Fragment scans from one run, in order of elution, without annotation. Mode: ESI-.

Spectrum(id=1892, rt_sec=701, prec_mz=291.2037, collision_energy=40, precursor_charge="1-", peaks={145.0520: 1, 145.0732: 1, 145.0972: 100})

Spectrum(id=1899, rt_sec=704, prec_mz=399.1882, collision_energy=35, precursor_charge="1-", peaks={121.0394: 1, 145.0522: 1, 145.0730: 1, 145.0971: 100})

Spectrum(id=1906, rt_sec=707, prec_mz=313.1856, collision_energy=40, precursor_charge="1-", peaks={145.0971: 100, 145.1427: 1})

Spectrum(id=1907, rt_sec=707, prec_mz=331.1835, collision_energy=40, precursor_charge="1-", peaks={129.9985: 15, 138.9985: 4, 145.0972: 46, 157.9932: 8, 184.0455: 4, 185.0045: 48, 185.0303: 4, 195.0627: 4, 203.0882: 29, 212.0412: 22, 212.0881: 5, 239.0523: 21, 241.0679: 40, 256.0786: 6, 258.0946: 85, 283.1159: 4, 285.1306: 6, 292.1151: 7, 293.0995: 9, 294.1298: 10, 295.1151: 9, 308.1094: 5, 310.1252: 7, 312.1417: 100, 312.1787: 4, 314.1574: 8, 327.1537: 4, 331.1841: 30})

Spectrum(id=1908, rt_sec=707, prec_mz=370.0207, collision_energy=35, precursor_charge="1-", peaks={74.0056: 4, 74.0234: 16, 86.0234: 9, 86.8703: 4, 96.9682: 4, 99.0551: 13, 100.0026: 11, 127.0501: 5, 128.0342: 73, 141.0651: 5, 143.0450: 100, 145.0600: 5, 146.0448: 10, 153.0663: 10, 157.8641: 4, 160.0065: 29, 166.0970: 5, 167.0453: 12, 169.0613: 13, 177.0327: 7, 179.0453: 19, 197.0564: 6, 210.0879: 33, 242.0789: 8, 254.0782: 21, 272.0887: 17, 306.0760: 17})

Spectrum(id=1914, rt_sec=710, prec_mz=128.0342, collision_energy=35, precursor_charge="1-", peaks={82.0287: 2, 84.0443: 1, 85.0281: 2, 89.9952: 1, 128.0341: 100})

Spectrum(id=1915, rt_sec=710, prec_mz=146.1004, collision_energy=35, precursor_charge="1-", peaks={98.0792: 1, 100.0947: 1, 102.0548: 4, 128.0341: 2, 146.1010: 100})

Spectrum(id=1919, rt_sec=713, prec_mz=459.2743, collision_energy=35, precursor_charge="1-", peaks={51.0321: 1, 145.0972: 100, 145.1438: 1, 258.0943: 4, 312.1422: 2, 314.1572: 1, 331.1837: 6, 459.2787: 23})

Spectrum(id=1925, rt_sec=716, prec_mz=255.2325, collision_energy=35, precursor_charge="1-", peaks={134.0462: 1, 255.2328: 100})

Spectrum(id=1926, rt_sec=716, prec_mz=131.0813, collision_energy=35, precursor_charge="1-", peaks={59.0127: 1, 70.0285: 5, 71.0125: 8, 71.0237: 1, 72.0079: 3, 73.0280: 2, 75.0075: 1, 87.0439: 3, 88.0166: 1, 88.0391: 66, 88.0595: 1, 95.0238: 3, 113.0345: 8, 113.0705: 1, 114.0185: 15, 115.0025: 19, 131.0814: 100})

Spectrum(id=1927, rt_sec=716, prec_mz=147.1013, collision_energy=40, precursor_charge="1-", peaks={59.0126: 1, 85.0282: 1, 87.0076: 1, 97.0759: 1, 99.0918: 1, 102.0549: 1, 103.0581: 4, 104.0595: 1, 129.0379: 2, 130.0753: 1, 147.1022: 100})

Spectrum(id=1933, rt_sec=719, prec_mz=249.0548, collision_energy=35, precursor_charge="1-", peaks={74.0233: 1, 82.0284: 2, 84.0442: 3, 86.0234: 12, 88.0391: 2, 102.9846: 1, 107.0602: 1, 109.0758: 2, 120.0113: 9, 127.0502: 5, 127.0865: 23, 127.9914: 1, 128.0006: 1, 128.0341: 100, 128.0721: 1, 137.0231: 1, 153.0659: 6, 171.0766: 41})

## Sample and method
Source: Saccharomyces cerevisiae
Mass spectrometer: Thermo Q Exactive Orbitrap
Medium: yeast Synthetic Complete Medium
Genotype: histone H3 H113N mutant
Material: yeast cells
Extract: 80% methanol
Study: A pathogenic role for histone H3 copper reductase activity in a yeast model of Friedreich’s Ataxia
Accession: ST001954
